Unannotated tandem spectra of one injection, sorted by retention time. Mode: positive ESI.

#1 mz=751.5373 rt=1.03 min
(211.204;3)
(469.276;20)
(470.276;5)
(497.296;3)
(523.324;7)
(713.423;3)
(747.496;3)
(749.026;4)
(749.517;3)
(751.533;100)

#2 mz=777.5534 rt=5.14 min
(200.916;8)
(202.080;8)
(226.894;8)
(442.858;10)
(497.307;15)
(521.310;17)
(657.246;11)
(672.895;9)
(714.064;9)
(777.546;100)

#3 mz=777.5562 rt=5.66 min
(133.980;7)
(269.952;6)
(301.183;7)
(497.306;28)
(498.315;8)
(521.307;8)
(615.518;7)
(665.108;6)
(676.790;6)
(777.552;100)

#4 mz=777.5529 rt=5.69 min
(269.233;6)
(365.136;6)
(497.303;12)
(498.311;8)
(521.310;15)
(649.880;6)
(698.899;6)
(774.523;6)
(775.055;7)
(777.548;100)

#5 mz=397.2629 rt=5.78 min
(133.083;11)
(199.081;23)
(299.160;13)
(313.895;12)
(319.190;34)
(321.204;11)
(329.171;11)
(337.203;16)
(338.211;12)
(397.259;100)

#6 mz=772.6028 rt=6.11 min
(113.075;43)
(216.913;40)
(245.974;42)
(259.076;49)
(304.242;49)
(313.277;57)
(370.897;40)
(497.306;100)
(593.551;40)
(650.210;48)

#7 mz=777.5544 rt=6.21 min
(185.049;2)
(239.242;4)
(313.279;3)
(497.308;15)
(498.309;4)
(521.313;5)
(522.317;3)
(638.820;2)
(774.550;4)
(777.545;100)

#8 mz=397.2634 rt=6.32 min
(235.107;5)
(278.142;6)
(297.198;5)
(313.278;6)
(319.194;27)
(320.194;8)
(337.199;10)
(338.216;7)
(350.157;5)
(397.262;100)

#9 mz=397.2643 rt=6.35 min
(55.081;7)
(147.032;8)
(156.036;7)
(203.142;7)
(295.221;8)
(313.273;9)
(319.196;39)
(320.201;11)
(337.204;9)
(397.260;100)

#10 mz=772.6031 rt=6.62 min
(243.088;36)
(313.275;38)
(319.197;23)
(337.275;37)
(362.919;21)
(497.305;100)
(498.310;30)
(521.307;56)
(575.493;22)
(575.525;27)

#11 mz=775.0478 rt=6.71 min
(313.273;100)
(337.272;49)
(396.843;18)
(497.310;74)
(498.304;51)
(521.302;39)
(522.311;21)
(575.503;23)
(763.522;18)
(773.481;28)

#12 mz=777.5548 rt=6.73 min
(226.953;4)
(239.236;3)
(313.273;4)
(497.307;20)
(498.310;7)
(521.307;10)
(522.304;6)
(774.546;2)
(775.046;2)
(777.547;100)

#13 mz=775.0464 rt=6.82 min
(313.273;63)
(314.277;23)
(337.273;53)
(475.321;35)
(497.305;100)
(498.306;21)
(521.305;24)
(575.497;34)
(576.498;22)
(775.045;22)

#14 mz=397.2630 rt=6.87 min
(188.922;5)
(199.067;5)
(295.195;5)
(313.271;5)
(319.194;21)
(320.195;11)
(337.201;7)
(338.214;10)
(357.144;7)
(397.260;100)

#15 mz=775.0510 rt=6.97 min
(313.271;39)
(314.272;16)
(337.275;22)
(475.320;13)
(497.308;100)
(498.315;27)
(521.311;30)
(575.505;20)
(593.529;15)
(594.503;11)

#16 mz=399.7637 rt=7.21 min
(158.997;8)
(197.132;9)
(295.193;31)
(313.272;10)
(319.193;45)
(320.203;16)
(337.207;31)
(338.218;8)
(397.260;100)
(397.761;60)

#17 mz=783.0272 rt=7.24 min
(263.096;6)
(308.908;7)
(314.269;7)
(335.167;6)
(497.314;7)
(498.311;10)
(669.751;6)
(778.562;30)
(779.557;100)
(780.555;22)

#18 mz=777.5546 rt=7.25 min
(313.276;3)
(339.283;2)
(475.331;2)
(497.308;14)
(498.308;6)
(521.308;11)
(522.310;2)
(774.545;2)
(775.035;2)
(777.547;100)

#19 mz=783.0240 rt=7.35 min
(212.211;9)
(240.249;9)
(475.327;21)
(498.311;13)
(499.317;11)
(522.306;11)
(523.316;19)
(778.553;23)
(779.557;100)
(780.552;17)

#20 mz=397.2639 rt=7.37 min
(292.703;4)
(295.195;11)
(296.204;7)
(313.206;7)
(319.196;52)
(320.195;17)
(335.207;5)
(337.202;25)
(338.208;7)
(397.260;100)

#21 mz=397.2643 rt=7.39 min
(147.034;7)
(158.996;5)
(295.192;6)
(313.208;3)
(319.192;36)
(320.195;9)
(323.185;5)
(337.205;12)
(338.203;6)
(397.261;100)

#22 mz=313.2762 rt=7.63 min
(141.183;9)
(165.159;7)
(172.876;7)
(223.071;7)
(237.248;7)
(257.251;11)
(278.099;8)
(303.187;8)
(311.255;31)
(313.274;100)

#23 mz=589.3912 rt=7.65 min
(97.104;15)
(121.105;7)
(245.228;9)
(263.235;15)
(313.272;100)
(314.277;12)
(323.695;8)
(337.277;42)
(575.501;68)
(589.389;14)

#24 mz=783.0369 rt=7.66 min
(265.961;6)
(288.926;6)
(304.909;6)
(314.283;5)
(383.210;6)
(516.293;6)
(648.841;5)
(778.547;17)
(779.556;100)
(780.555;37)

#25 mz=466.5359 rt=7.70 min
(134.095;10)
(135.118;10)
(274.919;9)
(327.942;9)
(398.265;9)
(418.754;13)
(426.175;11)
(426.212;10)
(439.240;10)
(466.535;100)

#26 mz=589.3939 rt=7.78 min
(97.103;7)
(189.164;11)
(257.249;14)
(296.008;7)
(313.273;100)
(337.273;89)
(437.002;7)
(538.490;7)
(575.501;65)
(576.499;7)

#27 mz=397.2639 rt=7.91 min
(123.115;3)
(239.235;3)
(295.195;6)
(313.202;8)
(313.270;4)
(319.194;25)
(320.196;8)
(337.204;20)
(338.207;5)
(397.260;100)

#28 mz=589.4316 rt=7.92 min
(95.087;11)
(123.118;10)
(175.151;9)
(245.227;11)
(263.238;22)
(313.275;100)
(337.273;49)
(575.499;68)
(576.501;9)
(589.429;31)

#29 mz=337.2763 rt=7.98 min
(110.111;9)
(133.986;11)
(180.149;9)
(200.068;8)
(211.084;10)
(245.226;11)
(246.233;10)
(263.245;9)
(297.747;10)
(337.274;100)

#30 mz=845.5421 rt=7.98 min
(226.957;12)
(497.314;14)
(521.312;15)
(522.308;10)
(633.805;11)
(777.545;100)
(778.552;53)
(778.904;10)
(779.442;11)
(779.541;29)

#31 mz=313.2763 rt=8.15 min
(135.051;9)
(149.058;18)
(181.013;6)
(201.128;7)
(213.119;8)
(235.772;7)
(236.161;7)
(245.996;7)
(311.217;7)
(313.273;100)

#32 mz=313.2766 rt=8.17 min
(126.882;6)
(149.061;5)
(156.176;6)
(199.081;5)
(211.762;6)
(239.242;10)
(257.248;12)
(311.193;5)
(311.254;10)
(313.275;100)

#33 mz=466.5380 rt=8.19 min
(111.078;6)
(133.081;7)
(171.028;6)
(355.206;9)
(365.189;7)
(366.697;6)
(401.221;6)
(439.231;7)
(463.782;8)
(466.534;100)

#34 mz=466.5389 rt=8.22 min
(169.053;5)
(242.283;5)
(277.051;5)
(329.013;6)
(397.260;5)
(398.273;5)
(418.033;5)
(446.330;7)
(463.808;7)
(466.534;100)

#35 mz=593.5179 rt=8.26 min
(245.229;5)
(263.237;8)
(313.274;100)
(314.278;27)
(315.282;4)
(337.274;55)
(338.276;16)
(575.504;38)
(576.507;18)
(593.524;6)

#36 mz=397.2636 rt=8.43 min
(156.038;6)
(239.229;4)
(295.193;4)
(313.212;6)
(313.273;4)
(314.268;4)
(319.194;30)
(320.197;4)
(337.205;20)
(397.260;100)

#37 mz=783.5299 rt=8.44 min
(97.100;11)
(243.065;12)
(288.915;13)
(313.270;10)
(314.276;13)
(337.273;14)
(499.312;13)
(524.328;11)
(779.555;100)
(780.559;35)

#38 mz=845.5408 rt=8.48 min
(226.948;17)
(259.070;11)
(299.076;20)
(337.218;11)
(521.303;15)
(688.739;11)
(777.547;100)
(777.631;13)
(778.552;63)
(780.553;26)

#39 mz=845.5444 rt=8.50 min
(226.947;13)
(275.044;9)
(366.880;9)
(497.303;19)
(498.319;12)
(777.545;100)
(778.556;29)
(779.551;18)
(780.550;11)
(799.527;12)

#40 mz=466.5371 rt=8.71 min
(239.229;5)
(242.288;9)
(270.223;7)
(341.651;6)
(410.277;5)
(432.856;6)
(433.233;6)
(439.728;6)
(442.135;5)
(466.535;100)

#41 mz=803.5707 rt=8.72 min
(226.949;7)
(408.312;7)
(511.767;7)
(521.311;18)
(523.331;14)
(523.503;7)
(561.320;6)
(708.646;8)
(716.242;7)
(803.563;100)

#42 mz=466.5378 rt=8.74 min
(158.964;3)
(242.284;3)
(270.328;3)
(287.959;3)
(406.132;3)
(424.139;2)
(441.031;3)
(463.770;3)
(464.301;3)
(466.535;100)

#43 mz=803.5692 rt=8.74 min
(158.969;9)
(203.052;7)
(265.260;7)
(313.275;7)
(521.310;11)
(523.326;21)
(524.326;22)
(602.516;7)
(710.772;7)
(803.565;100)

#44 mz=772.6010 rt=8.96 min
(158.965;49)
(185.139;35)
(226.950;31)
(243.946;31)
(263.233;30)
(313.271;57)
(337.275;42)
(497.310;99)
(498.344;32)
(521.305;100)

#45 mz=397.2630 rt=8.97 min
(147.032;8)
(156.032;9)
(319.193;22)
(321.190;8)
(337.208;20)
(355.150;8)
(356.246;8)
(357.152;18)
(394.212;8)
(397.259;100)

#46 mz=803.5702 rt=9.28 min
(123.115;5)
(243.078;4)
(497.309;9)
(498.309;4)
(521.305;4)
(523.320;8)
(547.326;8)
(552.310;3)
(801.539;4)
(803.567;100)

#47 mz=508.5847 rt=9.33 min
(135.055;6)
(284.333;7)
(307.859;6)
(370.177;7)
(382.275;7)
(457.201;6)
(462.163;6)
(505.277;6)
(506.261;6)
(508.581;100)

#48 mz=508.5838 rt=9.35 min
(222.972;6)
(226.951;12)
(300.831;6)
(305.172;7)
(306.894;8)
(442.871;14)
(475.318;9)
(506.279;6)
(506.534;7)
(508.581;100)

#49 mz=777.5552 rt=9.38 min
(117.095;7)
(158.965;9)
(185.039;7)
(226.946;14)
(313.277;27)
(363.285;10)
(497.301;18)
(498.309;10)
(774.572;7)
(777.548;100)

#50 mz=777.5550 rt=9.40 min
(185.039;6)
(232.211;8)
(313.273;15)
(363.289;7)
(466.537;8)
(497.311;7)
(522.322;10)
(619.531;8)
(620.546;8)
(777.550;100)

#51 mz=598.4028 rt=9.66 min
(136.126;9)
(214.152;9)
(226.947;11)
(227.954;9)
(333.195;9)
(595.375;10)
(595.930;27)
(596.405;12)
(596.601;10)
(598.398;100)

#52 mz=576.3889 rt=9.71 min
(234.222;6)
(311.319;5)
(377.202;6)
(453.226;7)
(507.148;6)
(519.848;6)
(565.379;7)
(573.327;6)
(574.409;9)
(576.384;100)

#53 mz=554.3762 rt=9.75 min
(177.114;6)
(226.953;11)
(240.276;5)
(283.886;6)
(538.515;6)
(551.357;11)
(551.690;5)
(552.374;6)
(552.644;7)
(554.368;100)

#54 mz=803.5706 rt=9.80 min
(288.926;2)
(313.270;4)
(363.296;3)
(476.333;2)
(497.309;19)
(498.308;4)
(526.361;2)
(547.324;7)
(548.324;3)
(803.564;100)

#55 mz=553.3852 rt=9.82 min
(262.257;7)
(284.293;9)
(550.383;6)
(550.628;13)
(551.041;6)
(551.326;14)
(551.355;14)
(551.396;9)
(551.408;9)
(553.381;100)

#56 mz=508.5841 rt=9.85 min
(121.040;6)
(124.085;6)
(226.950;7)
(306.896;5)
(371.169;5)
(373.216;5)
(395.224;6)
(469.789;6)
(499.354;6)
(508.581;100)

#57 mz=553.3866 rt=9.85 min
(226.950;11)
(266.281;14)
(284.294;17)
(410.267;12)
(516.410;9)
(519.313;8)
(532.524;12)
(550.628;11)
(551.356;11)
(553.382;100)

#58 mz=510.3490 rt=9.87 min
(254.249;5)
(295.204;5)
(374.224;4)
(397.226;5)
(442.877;9)
(477.855;5)
(499.355;7)
(508.333;7)
(508.584;100)
(510.345;90)

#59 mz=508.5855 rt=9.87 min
(133.087;10)
(146.121;6)
(166.090;6)
(199.117;5)
(226.957;5)
(254.166;5)
(359.265;5)
(371.156;5)
(475.791;5)
(508.580;100)

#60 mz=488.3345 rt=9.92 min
(144.078;7)
(188.108;6)
(216.921;7)
(294.121;7)
(419.495;6)
(485.318;8)
(485.795;11)
(485.831;7)
(486.352;10)
(488.330;100)

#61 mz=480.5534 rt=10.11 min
(228.270;4)
(242.280;4)
(256.297;7)
(288.915;4)
(405.221;4)
(435.273;4)
(444.943;5)
(464.507;4)
(478.251;5)
(480.552;100)

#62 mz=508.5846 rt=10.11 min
(156.109;4)
(184.898;7)
(197.078;4)
(270.318;5)
(306.893;6)
(329.941;4)
(336.236;4)
(360.417;4)
(469.129;4)
(508.582;100)

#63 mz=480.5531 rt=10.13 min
(116.053;3)
(228.273;3)
(229.266;4)
(230.990;3)
(294.986;3)
(413.263;5)
(441.311;3)
(463.011;4)
(478.221;4)
(480.550;100)

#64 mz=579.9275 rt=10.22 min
(185.134;48)
(301.226;51)
(447.908;77)
(525.865;55)
(537.854;44)
(540.867;52)
(559.563;46)
(576.870;45)
(577.362;100)
(577.846;56)

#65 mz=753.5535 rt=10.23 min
(109.971;8)
(226.960;12)
(320.855;8)
(387.209;8)
(425.468;8)
(495.594;8)
(499.313;13)
(750.537;10)
(751.521;11)
(753.548;100)

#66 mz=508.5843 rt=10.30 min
(135.095;4)
(158.971;3)
(226.946;3)
(340.725;4)
(371.159;6)
(380.433;3)
(396.198;3)
(439.811;4)
(451.783;4)
(508.581;100)

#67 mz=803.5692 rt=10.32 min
(226.953;15)
(497.319;6)
(519.294;9)
(520.305;6)
(525.339;20)
(566.896;7)
(634.881;6)
(739.531;10)
(801.552;6)
(803.564;100)

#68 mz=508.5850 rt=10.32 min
(256.256;3)
(257.316;3)
(285.341;4)
(357.758;3)
(395.212;3)
(406.722;3)
(407.003;3)
(487.713;3)
(505.492;3)
(508.582;100)

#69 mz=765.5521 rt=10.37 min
(226.951;38)
(430.916;10)
(434.813;9)
(469.273;9)
(497.311;14)
(498.906;15)
(509.299;9)
(537.336;11)
(566.894;16)
(765.547;100)

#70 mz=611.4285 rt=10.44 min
(158.969;6)
(200.947;8)
(226.951;6)
(456.835;8)
(495.833;6)
(527.390;6)
(578.366;6)
(587.419;6)
(608.967;7)
(611.425;100)

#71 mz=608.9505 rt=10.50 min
(115.109;71)
(142.964;89)
(254.867;70)
(301.175;70)
(362.932;64)
(498.768;63)
(508.565;89)
(536.882;64)
(606.519;100)
(608.946;79)

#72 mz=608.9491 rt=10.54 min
(162.948;55)
(284.298;59)
(362.921;50)
(508.542;100)
(526.317;56)
(605.425;56)
(605.534;65)
(606.511;72)
(606.653;58)
(607.402;61)

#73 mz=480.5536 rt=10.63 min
(163.935;4)
(190.899;3)
(221.139;3)
(270.317;3)
(395.128;3)
(441.292;7)
(442.299;4)
(478.193;3)
(478.294;3)
(480.550;100)

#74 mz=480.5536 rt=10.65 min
(242.284;4)
(254.147;4)
(258.278;4)
(284.329;4)
(398.124;4)
(414.864;4)
(441.295;11)
(442.297;6)
(475.095;4)
(480.549;100)

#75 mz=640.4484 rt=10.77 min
(226.950;13)
(229.960;7)
(283.266;7)
(301.173;12)
(570.324;7)
(630.983;7)
(636.536;8)
(637.565;8)
(638.876;7)
(640.448;100)

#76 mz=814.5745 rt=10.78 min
(135.011;17)
(226.949;50)
(466.447;15)
(522.588;15)
(593.274;16)
(648.845;23)
(682.855;19)
(812.597;20)
(812.721;21)
(814.568;100)

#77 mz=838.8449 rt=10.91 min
(226.953;100)
(294.943;15)
(362.925;15)
(430.909;12)
(498.899;14)
(566.893;17)
(634.872;18)
(702.871;25)
(705.533;13)
(767.549;12)

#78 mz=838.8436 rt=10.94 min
(158.969;11)
(226.951;100)
(362.925;22)
(430.913;23)
(566.888;25)
(634.871;10)
(639.134;11)
(702.857;20)
(705.537;18)
(770.850;12)

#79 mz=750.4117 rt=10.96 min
(158.966;3)
(226.950;4)
(320.869;4)
(494.567;7)
(693.352;4)
(709.381;100)
(710.383;41)
(711.380;54)
(712.379;28)
(713.393;4)

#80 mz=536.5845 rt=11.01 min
(124.128;8)
(218.984;8)
(270.314;10)
(280.863;7)
(284.333;12)
(320.858;7)
(336.867;8)
(350.391;7)
(534.339;10)
(536.578;100)

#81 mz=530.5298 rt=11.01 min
(226.952;77)
(331.167;13)
(362.935;14)
(370.820;10)
(465.305;10)
(466.787;11)
(481.202;10)
(527.536;13)
(528.544;20)
(530.528;100)

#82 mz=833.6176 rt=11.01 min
(190.224;11)
(226.953;37)
(265.960;14)
(335.976;11)
(430.904;16)
(522.588;11)
(562.915;11)
(566.895;16)
(634.828;12)
(833.613;100)

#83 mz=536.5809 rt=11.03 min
(158.966;9)
(177.096;10)
(265.960;13)
(284.294;22)
(336.924;11)
(453.782;11)
(467.540;9)
(533.375;10)
(534.558;9)
(536.580;100)

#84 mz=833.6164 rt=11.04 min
(226.953;51)
(271.894;12)
(286.256;12)
(362.930;14)
(430.911;22)
(498.900;23)
(566.888;16)
(702.874;16)
(766.543;12)
(833.611;100)

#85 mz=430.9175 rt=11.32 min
(159.039;15)
(184.982;8)
(227.061;100)
(228.922;7)
(266.093;8)
(307.234;10)
(351.136;9)
(385.378;7)
(413.466;9)
(428.514;8)

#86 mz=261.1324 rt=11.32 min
(116.939;98)
(189.085;100)
(259.154;84)
(259.238;96)
(259.280;84)
(261.135;73)

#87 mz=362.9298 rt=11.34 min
(86.957;11)
(91.019;10)
(159.041;75)
(160.039;8)
(226.990;7)
(227.062;100)
(227.231;8)
(263.250;7)
(360.422;8)
(361.300;9)

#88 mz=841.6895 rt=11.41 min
(159.005;30)
(227.009;100)
(228.010;25)
(291.266;62)
(363.019;61)
(431.021;48)
(499.034;27)
(567.038;29)
(839.691;55)
(839.759;24)

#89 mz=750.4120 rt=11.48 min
(494.820;3)
(693.704;5)
(695.702;3)
(709.742;100)
(710.747;56)
(711.742;64)
(711.830;5)
(712.745;24)
(713.752;5)
(747.949;3)

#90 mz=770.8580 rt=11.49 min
(159.043;16)
(227.067;100)
(301.324;11)
(363.114;11)
(431.134;36)
(495.820;9)
(499.155;16)
(500.169;8)
(567.172;24)
(635.202;16)

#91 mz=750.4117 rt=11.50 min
(363.111;5)
(494.815;6)
(693.706;9)
(695.702;4)
(709.743;100)
(710.747;45)
(711.742;43)
(712.744;20)
(747.230;5)
(748.231;5)

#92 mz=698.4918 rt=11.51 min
(159.047;28)
(173.169;19)
(227.066;97)
(286.072;17)
(301.372;17)
(363.112;28)
(431.135;100)
(539.768;20)
(567.176;28)
(695.915;27)

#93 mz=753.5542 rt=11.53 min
(448.127;6)
(469.520;7)
(470.533;6)
(497.565;12)
(693.699;12)
(695.719;8)
(709.745;96)
(710.748;84)
(711.744;100)
(712.748;34)

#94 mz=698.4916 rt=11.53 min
(159.042;37)
(227.068;100)
(272.027;15)
(312.090;15)
(363.110;39)
(431.132;65)
(499.164;45)
(529.514;19)
(567.184;26)
(696.876;15)

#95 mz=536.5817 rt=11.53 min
(227.077;72)
(267.115;54)
(316.959;60)
(365.384;61)
(409.017;60)
(434.836;52)
(533.817;56)
(534.834;100)
(534.866;86)
(536.585;54)

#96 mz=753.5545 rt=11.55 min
(227.065;10)
(469.516;23)
(470.509;14)
(497.561;52)
(498.567;18)
(695.692;10)
(709.744;92)
(710.746;86)
(711.745;100)
(712.746;61)

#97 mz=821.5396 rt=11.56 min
(159.043;11)
(227.070;20)
(467.379;9)
(469.513;12)
(497.562;19)
(753.934;100)
(754.938;50)
(754.996;17)
(755.951;30)
(775.940;16)

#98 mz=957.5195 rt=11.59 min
(159.046;35)
(431.122;14)
(497.564;15)
(522.858;13)
(576.538;13)
(753.936;100)
(754.941;43)
(755.949;15)
(821.952;13)
(911.979;13)

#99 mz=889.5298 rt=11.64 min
(207.179;9)
(483.502;8)
(491.287;8)
(497.310;20)
(525.341;9)
(675.785;10)
(753.547;100)
(754.551;51)
(755.552;18)
(887.554;12)

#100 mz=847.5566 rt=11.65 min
(497.308;23)
(779.564;100)
(780.564;56)
(781.574;26)
(782.566;7)
(843.589;14)
(844.095;8)
(844.594;16)
(844.714;8)
(845.685;10)

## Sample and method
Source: Cyanobacteria
Mass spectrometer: maXis
Preparation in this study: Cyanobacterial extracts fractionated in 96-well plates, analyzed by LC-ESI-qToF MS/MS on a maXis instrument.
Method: LC-ESI-qToF MS/MS, maXis
Project: Cyanobacteria
Accession: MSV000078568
